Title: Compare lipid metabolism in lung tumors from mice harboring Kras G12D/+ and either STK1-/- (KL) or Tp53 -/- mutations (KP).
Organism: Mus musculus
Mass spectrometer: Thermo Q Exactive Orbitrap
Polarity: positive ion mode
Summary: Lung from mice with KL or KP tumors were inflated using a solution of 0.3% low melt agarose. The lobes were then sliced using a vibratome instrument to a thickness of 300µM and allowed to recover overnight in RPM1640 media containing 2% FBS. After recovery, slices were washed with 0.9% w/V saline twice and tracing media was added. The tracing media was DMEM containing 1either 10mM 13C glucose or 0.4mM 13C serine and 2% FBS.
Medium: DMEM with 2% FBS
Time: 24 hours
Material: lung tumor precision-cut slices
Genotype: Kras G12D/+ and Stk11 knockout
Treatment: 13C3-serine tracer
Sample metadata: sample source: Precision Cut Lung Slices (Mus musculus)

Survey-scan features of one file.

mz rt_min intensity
626.571 14.36 8.0e5
634.576 14.36 7.5e5
954.751 14.36 6.6e5
617.550 14.36 6.5e5
879.763 14.36 6.5e5
674.629 14.37 1.7e6
893.733 14.37 1.6e6
1216.065 14.37 1.3e6
635.500 14.38 1.9e6
666.567 14.38 7.5e5
677.547 14.38 6.6e5
940.739 14.38 6.1e5
704.582 14.39 3.4e6
852.684 14.39 2.2e6
523.472 14.39 1.1e6
943.748 14.39 7.2e5
780.739 14.39 6.7e5
1169.099 14.39 6.6e5
634.509 14.39 6.0e5
1174.054 14.40 2.9e6
778.731 14.40 8.8e5
929.747 14.40 6.5e5
756.426 14.40 6.2e5
1188.034 14.40 5.6e5
951.741 14.41 6.0e5
1225.138 14.42 3.3e6
606.618 14.42 3.2e6
633.506 14.42 1.4e6
785.755 14.42 6.9e5
793.701 14.42 6.3e5
1132.044 14.43 6.6e6
828.647 14.43 4.4e6
593.490 14.43 3.5e6
767.695 14.43 3.2e6
928.805 14.43 2.3e6
779.735 14.43 1.4e6
781.742 14.43 1.1e6
649.480 14.43 6.5e5
815.553 14.43 6.4e5
758.383 14.43 1.2e6
586.576 14.43 6.8e5
787.762 14.43 5.5e5
583.557 14.44 1.2e6
766.691 14.45 6.2e6
928.744 14.45 1.5e6
878.699 14.45 1.4e6
776.725 14.45 1.2e6
596.561 14.46 5.6e6
773.715 14.46 2.1e6
651.532 14.46 1.8e6
846.686 14.46 1.7e6
777.728 14.46 1.5e6
783.749 14.46 7.7e5
876.647 14.47 3.9e6
613.555 14.47 1.8e6
946.725 14.47 9.9e5
930.751 14.48 3.1e6
927.741 14.48 2.2e6
772.712 14.48 1.7e6
826.712 14.48 1.1e6
654.552 14.48 9.8e5
775.721 14.49 1.8e6
851.744 14.49 1.8e6
822.672 14.49 7.3e5
675.531 14.50 8.3e5
943.715 14.50 7.8e5
866.661 14.50 7.6e5
847.730 14.50 2.2e6
848.672 14.50 1.2e6
658.640 14.51 2.0e6
872.701 14.51 1.6e6
850.740 14.51 1.2e6
855.758 14.51 1.1e6
1275.256 14.51 5.7e5
647.614 14.53 2.1e6
696.626 14.53 2.1e6
1272.240 14.53 8.2e5
1250.258 14.53 7.7e5
839.697 14.54 6.7e6
608.624 14.54 2.3e6
607.622 14.54 1.6e6
853.750 14.54 1.5e6
637.555 14.54 6.2e5
940.676 14.54 6.0e5
646.611 14.55 2.6e6
623.561 14.55 2.3e6
871.698 14.56 5.5e6
673.576 14.56 1.7e6
629.645 14.56 1.0e6
854.699 14.56 6.0e5
645.543 14.57 4.2e6
902.760 14.57 1.6e6
846.292 14.57 1.4e6
822.731 14.57 1.3e6
847.293 14.57 1.2e6
654.614 14.57 6.8e5
661.516 14.57 6.4e5
695.558 14.57 1.4e6
874.629 14.58 1.1e6
619.506 14.58 6.8e5
887.780 14.59 1.8e6
892.677 14.59 6.8e5
675.496 14.59 6.2e5
603.532 14.60 5.1e6
653.548 14.60 4.2e6
944.710 14.60 2.1e6
659.521 14.60 1.9e6
884.770 14.60 1.6e6
634.640 14.61 2.5e6
711.699 14.61 8.2e5
852.701 14.61 6.9e5
754.535 14.61 5.9e5
875.633 14.61 5.5e5
613.555 14.62 1.6e6
669.522 14.62 5.6e5
716.619 14.63 1.6e6
1322.263 14.63 6.2e5
672.626 14.64 5.3e6
674.632 14.64 4.7e6
673.629 14.64 4.2e6
828.648 14.64 3.7e6
733.538 14.64 2.7e6
1302.289 14.64 1.1e6
1323.267 14.64 8.1e5
844.735 14.64 1.3e6
888.783 14.64 1.1e6
714.603 14.64 9.0e5
635.643 14.64 8.3e5
1301.286 14.64 7.4e5
749.511 14.64 6.6e5
689.604 14.64 6.4e5
709.692 14.64 6.4e5
872.745 14.65 6.5e5
688.601 14.65 6.4e5
1308.248 14.65 6.2e5
855.668 14.65 6.2e5
629.550 14.66 4.7e6
826.634 14.66 1.6e6
878.664 14.66 7.5e5
695.676 14.66 6.7e5
658.610 14.67 3.1e6
851.697 14.67 1.2e6
1288.274 14.67 6.8e5
916.676 14.68 9.4e5
677.548 14.69 2.8e6
975.811 14.70 5.8e6
998.808 14.70 5.6e5
974.808 14.71 1.5e6
976.815 14.73 4.1e6
666.603 14.73 3.8e6
996.801 14.73 1.4e6
551.540 14.73 1.1e6
569.550 14.73 1.1e6
972.801 14.74 5.0e6
1000.815 14.74 9.5e5
874.653 14.74 9.1e5
662.644 14.75 4.8e6
920.710 14.75 4.3e6
644.634 14.75 3.4e6
607.566 14.75 1.7e6
589.555 14.75 1.0e6
671.558 14.75 6.6e5
622.577 14.76 1.0e6
740.618 14.76 7.8e5
684.626 14.76 5.8e5
978.821 14.76 5.6e5
531.462 14.77 7.0e5
832.679 14.77 5.6e5
973.805 14.77 3.7e6
919.748 14.77 2.0e6
999.811 14.77 1.3e6
686.571 14.77 1.2e6
608.569 14.77 8.0e5
990.755 14.78 1.5e6
1414.976 14.78 9.4e5
896.708 14.79 2.9e6
709.537 14.79 1.6e6
1397.948 14.80 7.6e5
921.755 14.80 7.4e5
816.649 14.80 6.0e5
1419.931 14.80 5.6e5
993.764 14.81 3.0e6
687.575 14.81 5.5e5
897.715 14.82 1.6e6
917.742 14.83 1.2e6
847.740 14.83 7.7e5
754.598 14.84 3.0e6
820.703 14.84 6.9e5
654.551 14.84 5.9e5
648.593 14.84 7.1e6
920.752 14.84 2.0e6
657.582 14.84 1.8e6
919.716 14.84 6.4e5
916.738 14.85 1.8e6
593.550 14.85 8.3e5
600.608 14.85 8.0e5
699.649 14.85 7.3e5
628.587 14.85 6.8e5
785.666 14.85 6.6e5
677.663 14.87 4.8e6
907.754 14.87 1.2e6
701.511 14.88 7.0e5
804.614 14.88 6.9e5
678.667 14.89 6.3e6
676.660 14.89 4.5e6
903.741 14.89 2.7e6
685.537 14.89 2.7e6
624.592 14.89 2.2e6
551.539 14.89 1.2e6
828.684 14.89 8.2e5
947.789 14.90 2.8e6
642.566 14.90 1.2e6
569.550 14.90 9.6e5
980.278 14.91 2.2e6
625.596 14.91 9.9e5
586.577 14.91 9.4e5
620.634 14.91 8.0e5
552.543 14.91 6.1e5
903.800 14.92 5.9e6
946.786 14.92 4.0e6
840.728 14.92 3.2e6
862.710 14.92 1.0e6
863.714 14.92 8.8e5
840.753 14.92 7.7e5
838.748 14.94 5.9e5
844.765 14.94 5.8e5
863.780 14.95 3.2e6
841.732 14.95 2.0e6
861.773 14.95 2.0e6
552.497 14.95 1.6e6
855.864 14.95 1.6e6
829.750 14.95 8.2e5
858.694 14.95 7.9e5
804.684 14.95 6.8e5
866.723 14.96 5.4e6
692.618 14.96 1.8e6
823.733 14.96 1.3e6
852.765 14.96 6.5e5
887.821 14.96 6.1e5
867.785 14.96 6.0e5
831.784 14.97 6.1e6
841.817 14.97 5.5e6
849.844 14.97 5.1e6
845.831 14.97 4.0e6
830.780 14.97 3.7e6
848.841 14.97 3.2e6
853.858 14.97 3.0e6
852.744 14.97 2.1e6
860.676 14.97 2.0e6
844.828 14.97 2.0e6
843.684 14.97 8.6e5
824.673 14.97 8.3e5
827.746 14.97 7.4e5
863.892 14.97 7.1e5
550.491 14.97 6.4e5
873.746 14.97 5.9e5
834.736 14.97 5.7e5
943.748 14.98 4.7e6
940.738 14.98 3.7e6
860.770 14.98 2.9e6
859.878 14.98 9.0e5
842.760 14.98 8.9e5
832.703 14.98 8.9e5
828.748 14.98 6.5e5
934.785 14.98 5.7e5
821.663 14.98 5.6e5
879.765 14.98 5.6e5
554.513 14.98 1.3e6
855.776 14.98 9.2e5
580.528 14.98 5.5e5
847.838 14.99 4.3e6
674.608 14.99 2.9e6
877.786 14.99 2.3e6
861.679 14.99 1.4e6
854.861 14.99 1.3e6
766.634 14.99 1.1e6
857.871 14.99 8.9e5
553.501 14.99 7.5e5
885.814 14.99 7.2e5
883.808 14.99 6.2e5
771.650 14.99 6.0e5
890.724 15.00 6.1e5
782.686 15.01 1.0e6
1032.819 15.01 6.3e5
840.814 15.02 5.0e6
829.777 15.02 4.3e6
852.854 15.02 2.2e6
1423.963 15.02 1.3e6
573.487 15.02 1.0e6
806.688 15.02 9.1e5
780.613 15.02 8.5e5
1442.998 15.02 7.0e5
830.699 15.03 1.9e6
929.777 15.03 1.3e6
742.597 15.03 1.2e6
599.503 15.03 1.1e6
668.582 15.03 1.0e6
971.769 15.03 7.7e5
1445.946 15.03 7.5e5
856.868 15.03 7.2e5
937.795 15.03 6.2e5
843.824 15.04 2.8e6
1502.407 15.04 1.7e6
549.487 15.04 1.6e6
846.717 15.04 8.4e5
938.793 15.05 8.0e5
878.761 15.05 7.2e5
1498.409 15.05 1.9e6
1440.990 15.05 1.6e6
832.730 15.05 1.2e6
682.670 15.06 5.8e5
706.597 15.07 5.8e6
928.774 15.08 2.4e6
665.663 15.08 7.5e5
930.795 15.09 8.4e5
666.666 15.10 9.8e5
808.702 15.10 9.7e5
1480.357 15.10 8.4e5
708.604 15.10 6.9e5
1504.406 15.10 6.0e5
678.506 15.10 5.5e5
664.660 15.11 9.8e5
865.712 15.12 1.9e6
1481.361 15.12 9.8e5
1553.369 15.13 1.1e6
1458.375 15.13 6.0e5
1529.381 15.14 1.2e6
1551.362 15.14 1.1e6
594.618 15.14 8.0e5
614.623 15.15 4.7e6
1532.390 15.15 3.0e6
709.692 15.15 2.8e6
1555.376 15.15 2.3e6
688.600 15.16 2.4e6
602.623 15.16 7.2e5
708.696 15.16 6.1e5
610.641 15.16 6.0e5
1482.363 15.17 6.2e5
637.650 15.18 1.0e6
742.634 15.18 7.6e5
1536.406 15.18 5.7e5
608.633 15.19 6.0e6
1554.373 15.19 2.3e6
926.779 15.19 5.7e5
1552.366 15.20 1.5e6
556.529 15.21 7.0e6
901.726 15.22 5.9e6
906.745 15.22 2.2e6
807.757 15.22 2.1e6
917.839 15.22 1.5e6
718.597 15.22 7.0e5
810.768 15.22 6.3e5
906.802 15.23 4.0e6
923.859 15.23 2.3e6
800.672 15.23 1.5e6
918.702 15.23 1.2e6
811.771 15.23 8.8e5
813.777 15.23 8.1e5
799.730 15.24 4.9e6
915.833 15.24 4.6e6
948.801 15.24 3.9e6
803.744 15.24 3.3e6
904.795 15.24 2.9e6
930.794 15.24 1.1e6
797.663 15.24 8.7e5
916.774 15.24 7.0e5
1661.500 15.24 6.0e5
623.503 15.24 5.7e5
565.555 15.25 6.7e6
951.811 15.25 4.3e6
905.799 15.25 4.2e6
919.846 15.25 2.0e6
927.873 15.25 1.5e6
698.641 15.25 1.4e6
809.763 15.25 1.2e6
918.843 15.25 1.1e6
938.792 15.25 7.1e5
970.768 15.26 1.9e6
917.698 15.26 1.8e6
918.781 15.26 6.4e5
822.718 15.26 5.7e5
1472.965 15.26 5.7e5
847.697 15.27 4.7e6
620.634 15.27 2.1e6
718.634 15.27 1.8e6
950.806 15.27 1.4e6
953.818 15.27 1.1e6
852.645 15.27 1.1e6
600.506 15.27 9.1e5
914.770 15.27 7.0e5
699.648 15.27 6.7e5
912.762 15.27 6.7e5
757.701 15.27 5.7e5
916.836 15.28 2.2e6
929.791 15.28 1.6e6
1467.006 15.28 1.4e6
1449.980 15.28 1.1e6
816.646 15.28 5.6e5
967.757 15.29 1.7e6
716.634 15.29 1.1e6
